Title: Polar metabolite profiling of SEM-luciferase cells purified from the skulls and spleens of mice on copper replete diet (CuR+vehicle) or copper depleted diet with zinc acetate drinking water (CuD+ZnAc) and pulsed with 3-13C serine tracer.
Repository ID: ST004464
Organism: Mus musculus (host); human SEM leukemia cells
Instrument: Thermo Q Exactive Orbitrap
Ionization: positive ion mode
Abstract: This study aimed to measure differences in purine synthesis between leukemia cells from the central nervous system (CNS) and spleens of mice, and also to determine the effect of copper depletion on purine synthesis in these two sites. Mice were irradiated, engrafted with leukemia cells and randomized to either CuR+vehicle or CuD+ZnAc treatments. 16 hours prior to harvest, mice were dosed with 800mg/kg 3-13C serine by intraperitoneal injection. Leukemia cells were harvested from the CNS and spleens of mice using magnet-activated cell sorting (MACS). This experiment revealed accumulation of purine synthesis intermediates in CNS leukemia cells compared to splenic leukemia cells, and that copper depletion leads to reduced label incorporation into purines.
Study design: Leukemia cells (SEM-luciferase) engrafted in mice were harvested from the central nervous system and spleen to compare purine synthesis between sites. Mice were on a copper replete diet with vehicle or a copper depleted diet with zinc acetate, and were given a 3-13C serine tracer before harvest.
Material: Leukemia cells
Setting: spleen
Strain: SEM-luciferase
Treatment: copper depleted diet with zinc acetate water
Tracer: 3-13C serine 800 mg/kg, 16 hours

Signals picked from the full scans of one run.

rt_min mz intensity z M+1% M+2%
1.87 328.991 5.3e5 - - -
1.87 508.934 5.1e5 - - -
1.87 368.245 4.5e5 - - -
1.89 322.245 4.9e5 - - -
1.89 300.205 4.0e5 - - -
1.89 294.216 3.9e5 - - -
1.89 277.191 3.9e5 - - -
1.89 255.153 3.2e5 - - -
1.89 372.219 3.1e5 - - -
1.89 378.950 2.9e5 - - -
1.89 340.196 2.7e5 - - -
1.89 346.242 2.6e5 - - -
1.89 432.225 2.5e5 - - -
1.89 360.294 2.1e5 - - -
1.90 893.953 5.3e5 - - -
1.90 557.162 5.2e5 - - -
1.90 293.186 4.2e5 - - -
1.90 400.284 3.8e5 - - -
1.90 269.203 3.8e5 - - -
1.90 384.277 3.3e5 - - -
1.90 445.220 3.2e5 - - -
1.90 354.268 3.2e5 - - -
1.90 432.213 3.2e5 - - -
1.90 387.173 3.1e5 - - -
1.90 267.188 3.1e5 - - -
1.90 302.221 2.7e5 - - -
1.90 628.349 2.6e5 - - -
1.90 328.234 2.5e5 - - -
1.90 300.242 2.2e5 - - -
1.90 277.228 2.1e5 - - -
1.90 338.239 2.1e5 - - -
1.90 284.285 1.6e5 - - -
1.92 544.306 4.8e5 - - -
1.92 332.317 4.7e5 - - -
1.92 306.114 4.6e5 - - -
1.92 487.070 3.1e5 - - -
1.92 394.310 2.6e5 - - -
1.92 310.210 2.4e5 - - -
1.92 529.399 2.3e5 - - -
1.92 318.214 2.1e5 - - -
1.92 379.229 2.1e5 - - -
1.94 254.205 4.1e5 - - -
1.94 606.335 3.2e5 - - -
1.94 530.038 2.8e5 - - -
1.94 584.323 2.6e5 - - -
1.94 566.970 2.5e5 - - -
1.94 277.170 2.1e5 - - -
1.94 296.247 2.1e5 - - -
1.94 374.271 1.9e5 - - -
1.96 652.377 4.2e5 - - -
1.96 239.159 2.0e5 - - -
1.98 386.213 4.1e5 - - -
1.98 473.054 3.5e5 - - -
1.98 319.213 2.6e5 - - -
1.98 517.298 2.4e5 - - -
1.98 551.940 2.0e5 - - -
1.98 250.982 1.9e5 - - -
2.00 272.214 5.2e5 - - -
2.00 524.339 3.1e5 - - -
2.00 380.260 3.0e5 - - -
2.00 278.085 2.9e5 - - -
2.00 317.158 2.2e5 - - -
2.02 608.351 5.4e5 - - -
2.02 378.968 4.7e5 - - -
2.02 305.236 4.6e5 - - -
2.02 388.193 4.5e5 - - -
2.02 258.199 4.2e5 - - -
2.02 303.220 3.3e5 - - -
2.02 286.228 3.3e5 - - -
2.02 247.221 3.3e5 - - -
2.02 692.373 3.1e5 - - -
2.02 379.276 2.9e5 - - -
2.02 241.175 2.7e5 - - -
2.02 368.261 2.6e5 - - -
2.02 294.195 2.6e5 - - -
2.02 338.255 2.5e5 - - -
2.02 364.325 2.1e5 - - -
2.02 316.271 2.0e5 - - -
2.04 250.057 5.1e5 - - -
2.04 288.244 5.0e5 - - -
2.04 322.281 4.8e5 - - -
2.04 304.288 4.4e5 - - -
2.04 517.088 3.6e5 - - -
2.04 227.161 3.6e5 - - -
2.04 400.320 3.5e5 - - -
2.04 181.158 3.5e5 - - -
2.04 481.020 3.4e5 - - -
2.04 305.257 3.4e5 - - -
2.04 354.248 2.7e5 - - -
2.04 352.232 2.6e5 - - -
2.04 335.207 2.4e5 - - -
2.04 494.294 2.3e5 - - -
2.04 193.122 2.2e5 - - -
2.04 378.338 2.2e5 - - -
2.04 437.348 2.0e5 - - -
2.04 157.169 1.9e5 - - -
2.06 473.235 4.6e5 - - -
2.06 604.319 3.7e5 - - -
2.06 195.137 3.2e5 - - -
2.06 648.347 3.0e5 - - -
2.06 191.142 2.7e5 - - -
2.06 696.404 2.4e5 - - -
2.06 432.285 2.3e5 - - -
2.06 261.235 2.3e5 - - -
2.06 450.296 2.2e5 - - -
2.06 272.178 2.2e5 - - -
2.06 211.131 2.2e5 - - -
2.06 245.169 1.9e5 - - -
2.08 350.310 5.4e5 - - -
2.08 350.289 5.0e5 - - -
2.08 415.189 4.5e5 - - -
2.08 286.192 4.2e5 - - -
2.08 337.090 3.7e5 - - -
2.08 237.180 3.6e5 - - -
2.08 269.130 3.4e5 - - -
2.08 163.147 3.4e5 - - -
2.08 314.257 3.4e5 - - -
2.08 314.184 3.3e5 - - -
2.08 240.191 3.2e5 - - -
2.08 317.266 2.9e5 - - -
2.08 121.101 2.7e5 - - -
2.08 316.198 2.6e5 - - -
2.08 225.145 2.6e5 - - -
2.08 223.166 2.4e5 - - -
2.08 303.227 2.3e5 - - -
2.08 251.194 2.3e5 - - -
2.08 752.484 2.2e5 - - -
2.08 472.034 2.2e5 - - -
2.08 225.193 2.2e5 - - -
2.08 372.328 2.1e5 - - -
2.08 324.276 2.1e5 - - -
2.08 227.197 2.1e5 - - -
2.08 294.252 2.0e5 - - -
2.08 197.153 2.0e5 - - -
2.08 675.643 1.9e5 - - -
2.08 408.286 1.8e5 - - -
2.10 301.273 2.2e5 - - -
2.12 191.163 4.1e5 - - -
2.12 173.132 2.3e5 - - -
2.14 371.307 3.7e5 - - -
2.14 144.927 3.4e5 - - -
2.14 284.176 3.2e5 - - -
2.14 427.071 3.0e5 - - -
2.14 300.216 2.0e5 - - -
2.14 228.227 1.9e5 - - -
2.14 459.389 1.9e5 - - -
2.14 259.230 1.8e5 - - -
2.15 236.043 5.3e5 - - -
2.15 295.200 4.6e5 - - -
2.15 123.080 4.3e5 - - -
2.15 296.232 4.2e5 - - -
2.15 560.294 4.2e5 - - -
2.15 167.106 3.1e5 - - -
2.15 252.151 3.0e5 - - -
2.15 240.227 3.0e5 - - -
2.15 230.243 2.9e5 - - -
2.15 184.169 2.8e5 - - -
2.15 181.122 2.5e5 - - -
2.15 213.147 2.3e5 - - -
2.15 273.159 2.2e5 - - -
2.15 254.102 1.8e5 - - -
2.15 257.216 1.8e5 - - -
2.15 312.226 1.8e5 - - -
2.15 290.186 1.7e5 - - -
2.15 227.125 1.6e5 - - -
2.17 250.172 5.1e5 - - -
2.17 233.074 4.2e5 - - -
2.17 211.095 3.4e5 - - -
2.17 516.268 3.3e5 - - -
2.17 288.218 3.3e5 - - -
2.17 370.276 3.2e5 - - -
2.17 207.157 2.5e5 - - -
2.17 243.093 2.5e5 - - -
2.17 186.148 2.4e5 - - -
2.17 153.090 2.3e5 - - -
2.17 116.107 2.3e5 - - -
2.17 217.188 1.9e5 - - -
2.17 332.193 1.7e5 - - -
2.19 242.170 5.4e5 - - -
2.19 258.162 4.7e5 - - -
2.19 302.185 4.1e5 - - -
2.19 313.955 3.8e5 - - -
2.19 219.054 3.6e5 - - -
2.19 327.187 3.5e5 - - -
2.19 308.941 3.5e5 - - -
2.19 261.209 3.4e5 - - -
2.19 243.201 3.2e5 - - -
2.19 274.249 3.1e5 - - -
2.19 303.216 2.9e5 - - -
2.19 244.148 2.8e5 - - -
2.19 240.155 2.7e5 - - -
2.19 274.193 2.7e5 - - -
2.19 170.153 2.6e5 - - -
2.19 316.234 2.5e5 - - -
2.19 316.209 2.4e5 - - -
2.19 296.195 2.4e5 - - -
2.19 472.246 2.1e5 - - -
2.19 274.204 2.1e5 - - -
2.19 714.913 2.1e5 - - -
2.19 234.144 2.1e5 - - -
2.19 352.217 2.0e5 - - -
2.19 117.138 1.9e5 - - -
2.19 159.148 1.9e5 - - -
2.19 371.143 1.8e5 - - -
2.19 346.140 1.7e5 - - -
2.19 251.143 1.5e5 - - -
2.21 238.197 4.2e5 - - -
2.21 328.219 4.1e5 - - -
2.21 180.101 3.1e5 - - -
2.21 194.117 2.6e5 - - -
2.21 228.155 2.6e5 - - -
2.21 287.223 2.5e5 - - -
2.21 183.101 2.3e5 - - -
2.21 356.152 2.1e5 - - -
2.21 332.229 2.0e5 - - -
2.21 372.328 1.9e5 - - -
2.21 318.177 1.8e5 - - -
2.23 184.132 3.1e5 - - -
2.25 152.047 1.8e5 - - -
2.27 144.113 5.5e5 - - -
2.27 149.081 4.7e5 - - -
2.27 159.112 3.6e5 - - -
2.27 126.066 3.5e5 - - -
2.27 127.086 3.3e5 - - -
2.27 325.957 3.2e5 - - -
2.27 245.948 3.0e5 - - -
2.27 104.107 2.8e5 - - -
2.27 117.102 2.4e5 - - -
2.27 234.072 2.1e5 - - -
2.29 135.101 4.8e5 - - -
2.29 568.958 3.8e5 - - -
2.29 489.061 2.1e5 - - -
2.29 202.143 2.0e5 - - -
2.29 208.110 2.0e5 - - -
2.31 156.138 5.4e5 - - -
2.31 761.961 2.4e5 - - -
2.31 143.039 1.6e5 - - -
2.31 72.050 1.5e5 - - -
2.31 261.123 1.5e5 - - -
2.31 214.982 1.4e5 - - -
2.31 147.091 1.4e5 - - -
2.33 172.169 1.5e5 - - -
2.35 176.139 3.6e5 - - -
2.35 247.160 2.4e5 - - -
2.35 186.112 1.7e5 - - -
2.37 210.011 2.1e5 - - -
2.37 146.165 1.6e5 - - -
2.39 217.101 3.1e5 - - -
2.39 274.266 2.3e5 - - -
2.39 133.085 1.8e5 - - -
2.39 128.106 1.6e5 - - -
2.39 314.169 1.6e5 - - -
2.39 123.116 1.5e5 - - -
2.39 834.569 1.5e5 - - -
2.39 310.299 1.4e5 - - -
2.39 370.276 1.1e5 - - -
2.40 445.358 5.4e5 - - -
2.40 483.034 2.8e5 - - -
2.40 443.279 2.5e5 - - -
2.40 474.983 2.3e5 - - -
2.40 411.356 1.7e5 - - -
2.40 795.578 1.5e5 - - -
2.40 209.115 1.3e5 - - -
2.40 139.075 1.2e5 - - -
2.42 250.057 1.2e5 - - -
2.44 227.172 3.2e5 - - -
2.44 167.081 2.6e5 - - -
2.44 246.237 2.0e5 - - -
2.44 463.338 2.0e5 - - -
2.44 144.138 1.8e5 - - -
2.44 415.189 1.3e5 - - -
2.46 271.088 1.3e5 - - -
2.48 113.071 4.8e5 - - -
2.48 141.065 2.8e5 - - -
2.48 111.055 2.7e5 - - -
2.48 172.096 2.6e5 - - -
2.48 124.075 2.5e5 - - -
2.48 230.135 2.3e5 - - -
2.48 462.940 2.0e5 - - -
2.48 354.211 1.9e5 - - -
2.48 447.970 1.8e5 - - -
2.48 125.107 1.8e5 - - -
2.50 429.264 2.1e5 - - -
2.50 124.112 1.7e5 - - -
2.52 233.181 2.7e5 - - -
2.52 314.184 1.4e5 - - -
2.52 344.227 1.2e5 - - -
2.54 184.169 1.6e5 - - -
2.54 98.096 1.5e5 - - -
2.56 284.925 5.1e5 - - -
2.56 142.122 3.8e5 - - -
2.56 182.164 3.7e5 - - -
2.56 89.059 3.4e5 - - -
2.56 152.070 3.1e5 - - -
2.56 173.078 3.0e5 - - -
2.56 298.175 1.9e5 - - -
2.56 114.110 1.8e5 - - -
2.56 181.122 1.5e5 - - -
2.56 174.112 1.3e5 - - -
2.58 514.898 3.9e5 - - -
2.58 284.187 1.7e5 - - -
2.58 96.080 1.6e5 - - -
2.58 418.993 1.5e5 - - -
2.58 517.088 1.4e5 - - -
2.58 437.348 1.3e5 - - -
2.58 258.089 1.3e5 - - -
2.60 188.127 3.5e5 - - -
2.60 128.070 2.5e5 - - -
2.60 250.982 2.1e5 - - -
2.60 367.075 1.7e5 - - -
2.60 360.222 1.4e5 - - -
2.60 272.178 1.4e5 - - -
2.60 309.975 1.4e5 - - -
2.60 202.143 1.3e5 - - -
2.62 504.857 5.4e5 - - -
2.62 100.075 4.1e5 - - -
2.62 395.377 2.6e5 - - -
2.62 438.196 2.4e5 - - -
2.62 456.891 2.0e5 - - -
2.62 218.078 1.6e5 - - -
2.62 303.235 1.5e5 - - -
2.62 408.286 1.4e5 - - -
2.62 72.050 1.3e5 - - -
2.62 257.216 1.2e5 - - -
2.64 831.410 1.8e5 - - -
2.64 355.965 1.4e5 - - -
2.64 222.110 1.3e5 - - -
2.66 441.921 2.6e5 - - -
2.67 208.152 4.7e5 - - -
2.67 304.200 1.4e5 - - -
2.67 445.151 1.4e5 - - -
2.73 246.164 3.8e5 - - -
2.73 138.066 2.9e5 - - -
2.73 310.299 1.6e5 - - -
2.75 896.891 2.2e5 - - -
2.75 435.194 1.9e5 - - -
2.77 498.849 5.4e5 - - -
2.77 488.859 3.4e5 - - -
2.77 156.101 2.0e5 - - -
2.77 484.355 1.9e5 - - -
2.77 159.157 1.8e5 - - -
2.77 321.228 1.8e5 - - -
2.77 254.154 1.5e5 - - -
2.77 453.342 1.4e5 - - -
2.79 422.298 3.9e5 - - -
2.79 505.381 2.7e5 - - -
2.79 440.333 2.6e5 - - -
2.79 723.480 2.4e5 - - -
2.79 458.281 2.2e5 - - -
2.79 518.223 2.2e5 - - -
2.79 461.332 1.9e5 - - -
2.79 621.406 1.9e5 - - -
2.79 385.029 1.8e5 - - -
2.79 173.132 1.8e5 - - -
2.79 295.142 1.8e5 - - -
2.79 228.228 1.7e5 - - -
2.79 352.289 1.7e5 - - -
2.79 277.190 1.6e5 - - -
2.81 232.113 4.5e5 - - -
2.81 369.219 2.8e5 - - -
2.81 422.955 2.4e5 - - -
2.81 533.353 2.2e5 - - -
2.81 489.331 2.1e5 - - -
2.81 308.268 2.0e5 - - -
2.81 288.243 1.9e5 - - -
2.81 165.017 1.7e5 - - -
2.81 932.804 1.7e5 - - -
2.81 334.296 1.6e5 - - -
2.81 658.475 1.5e5 - - -
2.81 154.086 1.4e5 - - -
2.81 212.210 1.3e5 - - -
2.83 896.820 2.3e5 - - -
2.83 165.047 2.2e5 - - -
2.83 144.065 2.2e5 - - -
2.83 179.063 1.9e5 - - -
2.83 256.148 1.8e5 - - -
2.83 186.112 1.8e5 - - -
2.83 445.026 1.7e5 - - -
2.83 152.047 1.7e5 - - -
2.83 772.587 1.6e5 - - -
2.83 136.112 1.5e5 - - -
2.83 243.093 1.5e5 - - -
2.83 295.179 1.4e5 - - -
2.85 505.948 5.0e5 - - -
2.85 209.100 2.5e5 - - -
2.85 115.086 2.4e5 - - -
2.85 126.054 2.1e5 - - -
2.85 354.211 1.8e5 - - -
2.85 112.050 1.4e5 - - -
2.87 239.135 4.5e5 - - -
2.87 894.823 4.0e5 - - -
2.87 222.218 3.4e5 - - -
2.87 442.887 2.7e5 - - -
2.87 884.833 2.1e5 - - -
2.87 446.203 1.9e5 - - -
2.87 746.532 1.8e5 - - -
2.87 437.348 1.7e5 - - -
2.87 496.310 1.6e5 - - -
2.89 148.096 2.8e5 - - -
2.89 104.070 2.5e5 - - -
